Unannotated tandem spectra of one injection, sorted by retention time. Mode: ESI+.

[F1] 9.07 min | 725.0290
-----
(243.1761 59)
(721.4464 77)
(721.5449 57)
(721.5873 66)
(722.5873 100)
-----

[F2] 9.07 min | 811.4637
-----
(194.0638 13)
(226.9518 51)
(265.9616 35)
(336.9238 18)
(337.1136 13)
(362.9268 18)
(430.9144 13)
(537.9099 22)
(569.3375 14)
(627.4359 13)
(727.3636 12)
(727.5040 81)
(727.6092 13)
(728.0054 100)
(728.5099 48)
(729.0079 38)
(769.3914 14)
(789.5092 12)
(797.0641 15)
(808.5388 16)
(809.5495 14)
(809.6829 17)
-----

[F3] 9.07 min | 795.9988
-----
(159.0742 10)
(215.1701 10)
(226.9497 20)
(266.0002 10)
(362.9258 14)
(727.5088 91)
(728.0109 100)
(728.3131 12)
(728.5092 74)
(728.9931 19)
(729.2216 12)
(729.5164 13)
(730.0528 11)
(736.0070 11)
(784.2048 13)
(789.3751 14)
(792.5418 23)
(793.0364 25)
(793.5573 18)
(793.5743 11)
(793.5947 21)
(794.1121 11)
-----

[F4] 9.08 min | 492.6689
-----
(153.0877 9)
(228.2643 9)
(251.1436 10)
(254.1271 8)
(284.2900 8)
(297.0905 12)
(305.1194 10)
(311.7227 10)
(314.8656 8)
(318.7871 8)
(389.2485 8)
(422.2207 12)
(430.1101 13)
(447.3604 10)
(448.3071 8)
(453.3693 8)
(454.3902 11)
(459.7252 11)
(489.3228 9)
(492.6687 100)
-----

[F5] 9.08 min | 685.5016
-----
(58.0768 8)
(265.9550 10)
(347.2469 8)
(363.2451 15)
(386.2336 10)
(399.1972 8)
(401.2294 100)
(402.2408 31)
(403.2544 12)
(413.2578 10)
(429.2653 15)
(626.9036 9)
(662.1000 10)
(667.1292 11)
(682.5189 10)
(682.7715 13)
(683.1165 9)
(683.3475 8)
(683.4563 26)
(683.5582 10)
(683.9578 24)
(685.4932 41)
-----

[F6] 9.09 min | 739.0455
-----
(158.9636 52)
(186.1385 30)
(226.9528 76)
(265.9586 100)
(362.9272 46)
(430.9217 28)
(469.9268 31)
(485.2883 33)
(537.9022 31)
(648.4285 29)
(717.5089 42)
(721.5198 28)
(735.0294 29)
(735.4971 37)
(735.5835 27)
(735.9966 48)
(736.5007 31)
(736.5487 36)
(736.5672 26)
(736.6388 34)
(737.5369 34)
(739.0456 50)
-----

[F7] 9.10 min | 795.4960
-----
(163.1503 12)
(265.9596 11)
(297.0768 9)
(385.1870 9)
(446.8727 8)
(638.3815 10)
(658.2631 10)
(727.5103 94)
(727.7932 12)
(728.0062 100)
(728.5083 34)
(728.5897 9)
(729.0050 31)
(729.5280 12)
(730.4984 9)
(731.5515 11)
(772.8871 9)
(777.1440 9)
(791.5530 12)
(792.5302 16)
(793.0372 33)
(793.5374 27)
-----

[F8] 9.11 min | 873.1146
-----
(105.0589 21)
(132.1504 23)
(158.9599 39)
(198.0200 21)
(224.1046 19)
(226.9516 60)
(265.9599 42)
(322.2436 21)
(362.9292 45)
(386.3781 21)
(430.9051 53)
(469.9224 33)
(687.0584 21)
(733.0056 20)
(741.8731 25)
(767.4679 22)
(869.6431 53)
(870.0885 33)
(870.5486 21)
(870.6138 24)
(871.5410 31)
(873.1095 100)
-----

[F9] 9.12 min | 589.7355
-----
(201.1296 14)
(218.9345 12)
(261.1387 14)
(275.1054 13)
(283.0709 17)
(310.3199 17)
(329.2379 12)
(330.1947 12)
(365.1393 12)
(489.2875 13)
(503.5169 14)
(504.8251 16)
(521.4116 22)
(522.4991 13)
(545.4024 12)
(559.4460 19)
(568.1758 23)
(586.4493 13)
(587.0554 19)
(587.4060 26)
(587.5485 17)
(589.7433 100)
-----

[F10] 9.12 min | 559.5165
-----
(118.0708 21)
(149.0260 13)
(158.9614 20)
(182.1075 15)
(216.9324 16)
(236.9829 15)
(241.0963 11)
(252.8796 15)
(262.2710 13)
(275.1680 14)
(281.3134 12)
(370.9864 17)
(501.4844 18)
(514.4310 16)
(516.4264 15)
(539.2530 17)
(539.3777 14)
(543.4213 12)
(553.3720 19)
(557.2847 14)
(557.4313 12)
(559.5179 100)
-----

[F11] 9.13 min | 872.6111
-----
(158.9610 9)
(226.9510 47)
(265.9627 24)
(267.1548 11)
(362.9238 10)
(401.9439 10)
(409.2483 8)
(430.3193 8)
(430.9114 24)
(469.9261 15)
(605.9459 11)
(733.7470 8)
(742.1627 7)
(832.5692 8)
(853.8928 8)
(869.6088 18)
(869.6320 18)
(870.6025 7)
(870.6224 15)
(870.6987 7)
(870.7571 9)
(872.6127 100)
-----

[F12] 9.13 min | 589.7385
-----
(145.9108 9)
(148.9772 7)
(157.0963 9)
(173.9730 8)
(181.0755 12)
(200.9600 9)
(216.9189 8)
(247.1319 8)
(265.9717 8)
(304.9692 10)
(333.2033 8)
(395.3676 10)
(446.4050 8)
(475.2653 8)
(479.9497 11)
(493.0144 8)
(496.3756 8)
(521.4329 8)
(522.4570 9)
(587.1323 8)
(587.4706 17)
(589.7391 100)
-----

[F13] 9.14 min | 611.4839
-----
(200.9487 12)
(255.2180 10)
(311.0306 13)
(327.1875 10)
(328.2241 11)
(329.2077 24)
(329.2444 10)
(331.2137 11)
(410.2686 13)
(556.3825 12)
(573.9050 13)
(588.6992 14)
(589.7208 18)
(590.0634 16)
(590.3987 14)
(604.5078 11)
(608.4280 20)
(608.4844 14)
(609.4083 37)
(609.4932 21)
(609.7384 62)
(611.4792 100)
-----

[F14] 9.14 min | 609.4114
-----
(119.0099 30)
(129.9853 32)
(195.0897 26)
(197.9804 28)
(200.9628 35)
(207.1347 32)
(226.9458 57)
(265.9619 49)
(296.9904 30)
(313.2755 30)
(386.7369 28)
(401.9445 36)
(567.3785 27)
(573.8976 26)
(589.4008 82)
(589.7392 39)
(590.0557 31)
(606.4124 36)
(606.4697 26)
(606.9629 32)
(607.4724 28)
(609.4048 100)
-----

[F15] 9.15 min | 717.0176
-----
(115.1092 25)
(158.9618 26)
(173.1546 100)
(174.1542 18)
(185.1348 39)
(214.1567 49)
(226.9527 46)
(231.1939 33)
(255.1557 16)
(272.1984 26)
(372.2480 18)
(387.2699 16)
(397.2638 15)
(427.3041 15)
(429.2729 22)
(543.3832 23)
(683.4902 19)
(691.8027 18)
(696.7868 21)
(713.5409 22)
(714.9725 24)
(715.4976 24)
-----

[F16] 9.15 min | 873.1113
-----
(226.9521 28)
(227.9514 10)
(265.9600 15)
(333.9412 10)
(362.9275 15)
(365.1254 14)
(401.9273 15)
(430.9084 16)
(430.9547 14)
(431.9377 9)
(457.3524 9)
(469.9249 16)
(566.8792 10)
(666.9935 9)
(769.5528 9)
(829.8461 9)
(842.0455 11)
(856.7709 9)
(869.6072 16)
(870.6284 18)
(871.1083 10)
(873.1089 100)
-----

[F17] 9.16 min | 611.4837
-----
(105.0709 12)
(158.9585 12)
(164.9147 13)
(202.9889 14)
(205.0822 14)
(215.0589 12)
(282.2646 13)
(311.3253 13)
(329.2076 21)
(353.2148 16)
(381.2896 14)
(541.4195 12)
(589.3845 14)
(589.7466 17)
(592.3281 13)
(608.4011 13)
(608.9059 12)
(609.4376 29)
(609.4814 32)
(609.6225 18)
(609.7367 26)
(611.4837 100)
-----

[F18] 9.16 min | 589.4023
-----
(139.1247 8)
(158.9585 8)
(226.9481 8)
(226.9887 9)
(249.1742 10)
(250.1576 12)
(303.2050 9)
(320.0941 10)
(330.2012 12)
(501.9776 9)
(508.9470 8)
(519.4028 8)
(571.4021 10)
(583.9086 15)
(586.0488 10)
(586.3906 17)
(586.4387 8)
(586.4800 8)
(586.8867 9)
(587.4481 19)
(587.5436 17)
(589.4018 100)
-----

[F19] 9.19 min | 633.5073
-----
(135.1227 13)
(158.9643 17)
(191.2050 13)
(226.9518 100)
(227.9539 11)
(317.1703 19)
(317.2627 10)
(347.2199 16)
(362.9243 28)
(377.2636 10)
(430.9244 23)
(585.5264 14)
(589.3979 12)
(603.3763 11)
(610.0872 10)
(614.1154 12)
(619.3992 10)
(630.4765 23)
(630.6937 10)
(631.4341 15)
(631.4867 33)
(633.5028 59)
-----

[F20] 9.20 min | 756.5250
-----
(226.9465 16)
(265.9578 6)
(322.1941 9)
(337.1070 6)
(470.2930 7)
(471.3223 6)
(475.2948 7)
(503.3036 6)
(714.4558 5)
(722.4611 5)
(727.5074 89)
(727.8928 6)
(728.0082 61)
(728.5045 16)
(728.6688 7)
(753.4576 7)
(753.5192 11)
(753.5978 7)
(754.2127 6)
(754.5282 6)
(754.8682 10)
(756.5251 100)
-----

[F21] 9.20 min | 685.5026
-----
(129.9903 11)
(158.9642 6)
(226.9514 8)
(227.9523 5)
(249.1877 5)
(265.9668 5)
(347.2363 5)
(357.7599 5)
(358.2453 7)
(361.2216 5)
(375.2366 5)
(401.2280 100)
(402.2393 31)
(403.3002 5)
(429.2727 10)
(666.7861 7)
(667.1429 11)
(667.4686 7)
(683.4833 11)
(683.5009 14)
(683.9886 6)
(685.4968 41)
-----

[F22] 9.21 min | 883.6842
-----
(129.9926 9)
(158.9619 15)
(193.1326 11)
(226.9496 18)
(249.1940 10)
(263.0868 9)
(265.9657 10)
(271.0592 10)
(362.9272 11)
(375.8130 10)
(420.3153 10)
(479.2287 11)
(570.3211 10)
(573.3357 12)
(627.4078 10)
(644.4808 11)
(829.9983 10)
(854.0699 9)
(880.5922 11)
(880.6618 11)
(881.6700 12)
(883.6723 100)
-----

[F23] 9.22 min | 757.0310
-----
(226.9504 11)
(265.9620 4)
(345.2270 3)
(362.9237 5)
(430.9185 3)
(471.2848 3)
(501.2533 4)
(579.9245 3)
(689.5234 4)
(720.5033 4)
(727.5090 56)
(728.0067 37)
(728.5103 13)
(729.0060 6)
(753.9938 6)
(754.1896 3)
(754.5053 4)
(754.5159 6)
(754.5594 5)
(754.9729 4)
(755.5206 27)
(757.0274 100)
-----

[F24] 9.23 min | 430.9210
-----
(45.9413 12)
(90.9790 12)
(117.9197 17)
(142.1552 11)
(158.9629 100)
(159.0819 12)
(161.0618 7)
(226.9517 27)
(228.9559 8)
(255.0663 15)
(274.2587 13)
(302.2020 7)
(311.2916 10)
(317.1669 13)
(323.2012 10)
(365.1375 21)
(389.2016 10)
(428.2978 13)
(429.2386 15)
(429.2838 5)
(429.3196 8)
-----

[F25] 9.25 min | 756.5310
-----
(158.9669 3)
(226.9464 3)
(243.9427 2)
(265.9615 5)
(337.1184 2)
(362.9202 2)
(469.9207 2)
(471.2998 1)
(473.2802 2)
(512.8599 1)
(513.3737 1)
(664.7958 2)
(727.5070 7)
(728.0087 5)
(736.1712 1)
(736.5302 2)
(753.5013 2)
(753.5759 2)
(754.4432 2)
(754.5064 3)
(754.9929 2)
(756.5301 100)
-----

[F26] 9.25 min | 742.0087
-----
(158.9634 30)
(185.1285 22)
(197.9803 29)
(226.9525 54)
(265.9639 53)
(266.9640 26)
(333.9678 22)
(362.9382 32)
(469.9305 34)
(485.2886 19)
(514.3831 20)
(537.9039 30)
(576.2923 18)
(613.3873 19)
(672.4774 20)
(673.4944 22)
(731.4798 19)
(738.7849 24)
(739.4888 47)
(739.5480 44)
(740.0211 26)
(742.0096 100)
-----

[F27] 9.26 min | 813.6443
-----
(152.1056 8)
(226.9541 21)
(266.9659 8)
(272.1722 8)
(273.0324 8)
(305.2001 8)
(374.9583 8)
(430.9048 10)
(531.3375 14)
(533.3467 12)
(559.3708 9)
(605.8121 8)
(712.1202 9)
(719.1790 8)
(780.5367 8)
(781.3758 8)
(798.5609 9)
(799.5839 9)
(810.0465 8)
(810.5993 8)
(811.5785 16)
(813.6398 100)
-----

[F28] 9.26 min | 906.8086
-----
(226.9506 84)
(265.9643 32)
(362.9230 65)
(402.9455 23)
(430.9163 100)
(488.3174 24)
(498.8991 24)
(499.8940 22)
(566.8826 24)
(605.9198 22)
(702.8580 28)
(770.8655 22)
(872.6172 79)
(873.1132 78)
(873.6228 30)
(874.1224 37)
(902.7671 24)
(903.1317 25)
(903.6561 38)
(904.6824 31)
(905.1643 28)
(906.8182 27)
-----

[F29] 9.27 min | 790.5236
-----
(226.9497 13)
(265.9592 6)
(281.1787 4)
(294.9450 5)
(343.9802 4)
(362.9305 7)
(430.9157 5)
(431.9195 5)
(694.7018 5)
(754.8477 5)
(756.4435 5)
(756.5339 100)
(756.6265 6)
(757.0274 70)
(757.5380 31)
(758.0410 10)
(758.5375 6)
(758.7260 5)
(787.5134 6)
(787.5936 8)
(788.5611 7)
(788.5959 8)
-----

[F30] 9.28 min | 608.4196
-----
(129.9870 13)
(193.2040 7)
(216.0965 7)
(226.9574 13)
(226.9810 8)
(265.9662 16)
(327.3227 9)
(345.2020 8)
(354.2751 8)
(574.3847 7)
(588.0273 8)
(589.4073 13)
(589.7367 20)
(590.0853 15)
(604.3987 8)
(605.0470 11)
(605.3996 8)
(605.4674 8)
(605.9005 8)
(606.4694 18)
(606.9091 7)
(608.4208 100)
-----

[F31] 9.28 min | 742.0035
-----
(129.9898 19)
(158.9622 15)
(173.1522 12)
(200.9566 10)
(226.9495 45)
(226.9810 13)
(265.9633 33)
(304.9801 12)
(401.9378 13)
(401.9723 11)
(430.9070 18)
(602.5865 12)
(633.4879 15)
(667.4595 11)
(722.7671 10)
(724.5162 11)
(729.6956 10)
(738.5133 13)
(738.6317 10)
(739.5151 36)
(740.4291 11)
(742.0067 100)
-----

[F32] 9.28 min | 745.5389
-----
(116.1560 20)
(185.1358 32)
(214.1547 65)
(226.9476 42)
(231.2018 25)
(237.9827 18)
(243.2042 20)
(265.9624 22)
(275.2251 20)
(313.1964 20)
(603.4099 22)
(617.4423 25)
(637.7355 17)
(709.3857 22)
(741.5036 44)
(742.0112 46)
(742.5097 41)
(743.0248 29)
(743.5451 100)
(743.6422 22)
(743.7278 19)
(743.9603 20)
-----

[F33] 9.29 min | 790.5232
-----
(158.9691 5)
(226.9539 9)
(265.9597 6)
(352.8910 5)
(375.2811 4)
(430.9216 7)
(498.9141 4)
(721.5649 4)
(744.8201 4)
(745.1314 5)
(750.4656 6)
(755.5175 7)
(756.5280 100)
(756.6781 4)
(757.0325 93)
(757.5286 49)
(758.0314 20)
(758.5306 7)
(759.0425 7)
(787.5755 6)
(788.5015 5)
(790.5290 7)
-----

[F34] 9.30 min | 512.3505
-----
(94.1157 11)
(129.9925 10)
(158.9615 12)
(161.0770 11)
(172.9811 11)
(175.0612 11)
(178.9446 11)
(197.9755 12)
(226.9476 11)
(236.9863 11)
(241.1521 13)
(243.0177 9)
(269.1785 9)
(306.9981 9)
(307.9848 9)
(309.1829 12)
(337.1105 12)
(348.2188 11)
(363.0067 11)
(447.9035 10)
(509.3212 15)
(512.3448 100)
-----

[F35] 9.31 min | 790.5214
-----
(226.9550 4)
(265.9596 5)
(362.9167 3)
(430.9048 3)
(756.2921 5)
(756.5250 95)
(756.7729 3)
(756.9315 3)
(757.0276 100)
(757.5296 70)
(757.9304 4)
(758.0255 13)
(758.5272 8)
(759.0276 4)
(768.0951 3)
(769.8430 3)
(786.5892 3)
(787.0186 4)
(787.4482 3)
(787.5840 6)
(788.4933 4)
(788.8837 4)
-----

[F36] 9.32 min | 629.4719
-----
(136.0578 12)
(197.9834 14)
(212.0864 12)
(219.1490 12)
(226.9500 16)
(233.1172 14)
(252.8888 12)
(317.1721 100)
(318.1767 43)
(321.3229 18)
(345.2087 34)
(347.2220 58)
(348.2191 12)
(349.2339 13)
(364.1888 15)
(391.2590 14)
(409.7578 13)
(605.7508 16)
(626.4948 18)
(626.5262 21)
(626.6686 12)
(629.4720 60)
-----

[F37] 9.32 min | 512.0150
-----
(106.9484 9)
(107.9687 9)
(135.0114 11)
(176.1094 11)
(181.0811 10)
(186.0786 10)
(226.9657 19)
(257.1182 9)
(265.9610 12)
(291.8831 11)
(314.9568 11)
(330.1004 11)
(381.1812 10)
(468.3338 9)
(473.3690 9)
(495.3267 9)
(508.8668 11)
(509.2672 9)
(510.2492 9)
(510.3301 21)
(510.5003 9)
(512.0140 100)
-----

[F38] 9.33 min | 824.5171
-----
(226.9517 44)
(294.9280 18)
(362.9223 26)
(552.6840 21)
(677.4492 21)
(702.8563 20)
(721.5401 19)
(753.5827 26)
(755.7513 17)
(756.5255 100)
(756.6262 18)
(757.0281 75)
(757.5314 24)
(758.0266 22)
(759.5361 24)
(775.5361 18)
(804.2314 18)
(820.9152 18)
(821.0359 20)
(821.5595 35)
(822.0647 28)
(822.5415 20)
-----

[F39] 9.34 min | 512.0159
-----
(90.9786 6)
(104.9897 4)
(107.9690 4)
(129.9826 7)
(130.9805 4)
(143.0599 5)
(158.9645 5)
(175.0321 4)
(227.1422 6)
(236.9892 5)
(239.9615 4)
(249.1404 4)
(273.1105 4)
(294.9521 5)
(307.2836 5)
(319.2169 4)
(345.7961 4)
(363.7531 5)
(443.2275 6)
(509.2984 6)
(510.2726 4)
(512.0166 100)
-----

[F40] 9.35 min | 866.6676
-----
(129.9820 12)
(198.8941 12)
(253.0885 12)
(362.9344 11)
(381.2091 12)
(448.1683 13)
(473.3093 17)
(613.3937 16)
(631.4624 13)
(636.0527 11)
(767.1269 14)
(773.5287 13)
(793.1737 11)
(794.6136 15)
(796.6158 14)
(812.0562 13)
(818.5343 12)
(832.5830 11)
(863.5962 11)
(863.6454 23)
(864.3798 13)
(866.6650 100)
-----

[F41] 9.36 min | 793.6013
-----
(185.0430 4)
(371.2424 2)
(376.3178 3)
(482.3049 2)
(483.3073 3)
(549.3961 3)
(660.9772 3)
(728.4933 2)
(755.7770 2)
(756.5286 96)
(756.9521 3)
(757.0307 100)
(757.5319 64)
(757.6976 3)
(758.0352 22)
(758.1168 3)
(758.5435 7)
(759.0354 6)
(762.2753 2)
(764.5267 3)
(791.0213 3)
(793.5992 32)
-----

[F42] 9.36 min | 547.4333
-----
(97.0631 7)
(108.0891 7)
(140.9610 8)
(151.1142 8)
(172.9711 7)
(177.0536 8)
(204.1136 8)
(217.1209 7)
(242.7456 9)
(263.1605 100)
(264.1628 17)
(264.1851 9)
(267.2058 8)
(289.2814 8)
(298.3531 8)
(321.1428 7)
(329.2320 7)
(345.1948 7)
(474.3107 7)
(511.3214 10)
(545.3070 7)
(547.4346 19)
-----

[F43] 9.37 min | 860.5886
-----
(143.0794 10)
(160.0444 8)
(185.0800 9)
(226.9524 16)
(267.1766 8)
(299.6917 9)
(401.9356 9)
(430.9120 10)
(640.9184 8)
(713.4799 10)
(719.0049 8)
(757.0330 15)
(757.5410 12)
(792.5968 100)
(793.6033 87)
(794.5999 20)
(822.6439 8)
(830.5878 11)
(857.6614 18)
(858.6199 9)
(858.6703 18)
(860.5769 11)
-----

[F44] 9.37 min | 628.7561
-----
(147.1152 18)
(167.1165 17)
(177.1621 17)
(280.2022 16)
(317.1762 88)
(339.9211 17)
(345.1320 18)
(345.2039 18)
(347.2139 31)
(348.2202 31)
(358.2047 20)
(361.2670 17)
(375.2451 30)
(509.8432 18)
(586.6783 19)
(603.4128 18)
(604.4039 17)
(604.7951 18)
(625.5037 41)
(626.5071 42)
(626.6102 16)
(628.7593 100)
-----

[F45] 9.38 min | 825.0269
-----
(185.1368 8)
(206.1470 9)
(265.9818 11)
(294.9363 9)
(335.2120 11)
(362.9342 14)
(413.2808 13)
(461.3612 9)
(486.9238 9)
(702.8674 9)
(755.9739 9)
(756.4113 10)
(756.5266 100)
(757.0303 82)
(757.5377 49)
(758.0378 14)
(779.7765 10)
(793.0316 15)
(821.5581 14)
(822.0652 11)
(822.5690 11)
(823.0657 11)
-----

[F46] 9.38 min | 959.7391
-----
(146.9845 3)
(158.9652 4)
(226.9507 17)
(265.9624 7)
(275.9440 3)
(324.2029 3)
(362.9201 4)
(364.9299 4)
(401.9462 3)
(420.8860 4)
(547.4481 3)
(650.4609 3)
(701.4836 6)
(756.5285 5)
(792.5834 3)
(793.5829 3)
(872.6174 4)
(901.5488 3)
(956.6855 4)
(957.6932 6)
(957.7022 4)
(959.7375 100)
-----

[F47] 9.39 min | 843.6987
-----
(167.0055 13)
(197.9697 14)
(226.9531 37)
(244.1845 14)
(265.9622 47)
(315.2434 13)
(401.9401 14)
(419.2070 14)
(433.3452 100)
(434.3488 66)
(441.6927 14)
(469.9388 19)
(756.5310 39)
(757.0308 75)
(757.5184 45)
(758.0256 30)
(758.5447 17)
(807.5355 14)
(823.2918 13)
(839.6523 16)
(840.6622 27)
(841.6645 30)
-----

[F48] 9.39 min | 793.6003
-----
(129.9880 2)
(158.9709 2)
(226.9518 2)
(265.9612 2)
(370.7035 2)
(445.2874 2)
(482.3071 3)
(756.4291 2)
(756.5288 82)
(756.6196 2)
(757.0302 100)
(757.1333 3)
(757.5324 45)
(757.6854 2)
(758.0328 15)
(758.5319 4)
(758.9931 2)
(790.5298 2)
(791.0508 2)
(791.5551 2)
(792.0336 2)
(793.6011 15)
-----

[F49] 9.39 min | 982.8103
-----
(116.9350 16)
(145.1222 19)
(158.9663 23)
(161.0139 16)
(221.1055 15)
(226.9514 100)
(236.9832 30)
(252.8830 15)
(252.9653 16)
(265.9611 18)
(362.9246 37)
(369.2081 15)
(443.3449 15)
(509.2717 16)
(540.2791 17)
(549.3293 16)
(670.3842 16)
(757.5087 19)
(784.5456 15)
(946.2098 17)
(979.6841 24)
(981.1257 18)
-----

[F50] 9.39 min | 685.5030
-----
(88.9249 8)
(129.9885 14)
(158.9584 12)
(160.0213 9)
(226.9522 15)
(267.9955 8)
(377.2283 8)
(401.2273 100)
(401.2939 13)
(402.2311 33)
(403.2388 32)
(432.9315 8)
(544.3494 8)
(614.4503 9)
(618.5184 9)
(660.7657 8)
(667.1235 15)
(667.4568 8)
(682.5323 12)
(683.4756 8)
(683.5105 11)
(685.5037 46)
-----

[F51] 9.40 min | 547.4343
-----
(70.8843 9)
(134.1076 12)
(139.0735 10)
(150.1327 10)
(158.9641 10)
(168.1020 8)
(224.8824 8)
(263.1624 100)
(264.1657 31)
(268.1061 8)
(298.3602 8)
(307.1479 8)
(321.1597 8)
(335.1673 9)
(353.6907 8)
(480.2520 9)
(512.8544 7)
(544.3818 7)
(544.4314 8)
(545.3519 9)
(545.4055 20)
(547.4262 16)
-----

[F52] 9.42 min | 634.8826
-----
(123.0794 17)
(129.9894 18)
(158.9633 71)
(161.0189 15)
(170.0903 17)
(188.9789 15)
(226.9522 100)
(227.0973 15)
(247.2452 15)
(265.9575 14)
(323.0903 14)
(348.2205 20)
(371.2242 16)
(495.3100 14)
(518.2449 16)
(539.8492 16)
(589.4008 17)
(615.7422 15)
(631.4332 25)
(631.9744 18)
(632.7274 14)
(633.1675 15)
-----

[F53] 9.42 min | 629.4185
-----
(111.9408 21)
(158.9640 25)
(163.1555 19)
(275.2078 21)
(286.2010 19)
(315.1869 18)
(317.1761 18)
(319.1956 29)
(320.1982 19)
(330.2166 18)
(345.2048 29)
(347.2166 27)
(371.1476 23)
(375.2738 20)
(382.6664 18)
(532.5555 18)
(614.1396 23)
(622.8132 18)
(627.3674 21)
(627.4615 36)
(627.5861 24)
(629.4238 100)
-----

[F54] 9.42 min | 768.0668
-----
(158.9612 34)
(216.9239 18)
(226.9533 100)
(243.1850 15)
(262.2484 16)
(265.9641 17)
(294.9416 38)
(359.2732 14)
(362.9250 91)
(363.9355 15)
(430.9038 21)
(487.2985 18)
(498.9140 29)
(590.5385 18)
(634.8762 23)
(702.8735 16)
(746.8260 15)
(765.0098 15)
(765.0634 23)
(766.5059 15)
(766.5400 22)
(768.0692 22)
-----

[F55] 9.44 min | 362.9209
-----
(90.9826 14)
(147.9966 13)
(158.9651 100)
(159.0220 14)
(159.9637 14)
(183.9562 14)
(189.0202 13)
(189.0777 15)
(195.8246 12)
(221.1177 14)
(223.1237 17)
(226.9487 33)
(243.1042 19)
(249.1504 11)
(292.1867 14)
(337.1877 12)
(343.1876 11)
(352.7646 17)
(360.2470 12)
(361.1684 15)
(361.2327 18)
(361.2584 14)
-----

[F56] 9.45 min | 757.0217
-----
(756.4307 1)
(756.5311 100)
(757.0333 88)
-----

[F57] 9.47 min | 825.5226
-----
(226.9505 62)
(265.9627 21)
(420.8869 14)
(490.0146 13)
(537.9086 21)
(702.8587 18)
(720.0092 13)
(756.5283 100)
(757.0272 50)
(757.5252 44)
(758.0336 22)
(758.5311 17)
(769.0679 14)
(771.1703 13)
(792.6094 15)
(820.6760 14)
(821.5531 28)
(822.0539 29)
(822.5479 21)
(823.0787 22)
(823.5334 29)
(823.6140 14)
-----

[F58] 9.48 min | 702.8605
-----
(131.9930 8)
(158.9641 46)
(226.9533 100)
(227.2384 8)
(227.9516 14)
(265.9608 10)
(265.9846 9)
(273.2194 7)
(352.2080 7)
(362.9284 10)
(363.2608 7)
(403.3563 7)
(430.9164 14)
(438.2813 7)
(473.3143 7)
(498.9016 7)
(547.2998 8)
(569.7422 7)
(632.4880 7)
(660.4546 12)
(673.4464 8)
(699.4944 8)
-----

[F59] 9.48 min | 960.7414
-----
(107.0125 3)
(129.9883 3)
(200.9467 3)
(216.0816 3)
(226.9519 6)
(233.0906 3)
(284.2067 2)
(302.2922 3)
(390.0695 3)
(398.1577 3)
(420.9068 3)
(706.3527 3)
(741.8734 3)
(757.5286 3)
(885.6140 3)
(888.1188 3)
(924.1447 3)
(929.6193 3)
(956.9919 3)
(957.6663 5)
(959.0964 3)
(960.7375 100)
-----

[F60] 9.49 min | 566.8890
-----
(158.9640 32)
(167.0776 6)
(184.8903 5)
(226.8759 6)
(226.9517 100)
(227.9507 8)
(228.9541 8)
(251.1629 5)
(283.2789 6)
(294.9448 10)
(295.9440 12)
(310.3153 6)
(327.3327 7)
(357.2788 6)
(362.9252 21)
(381.2912 6)
(430.9094 12)
(431.9277 7)
(470.2565 6)
(547.0254 6)
(564.4294 6)
(564.7066 6)
-----

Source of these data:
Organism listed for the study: Homo sapiens
MS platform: maXis
Preparation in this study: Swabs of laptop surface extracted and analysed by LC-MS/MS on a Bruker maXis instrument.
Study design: Swab samples were collected from a laptop surface and analysed by LC-MS/MS to profile surface chemistry.
Setting: laptop surface
Material: laptop surface swab
Title: laptop v3
Keywords: Laptop
Repository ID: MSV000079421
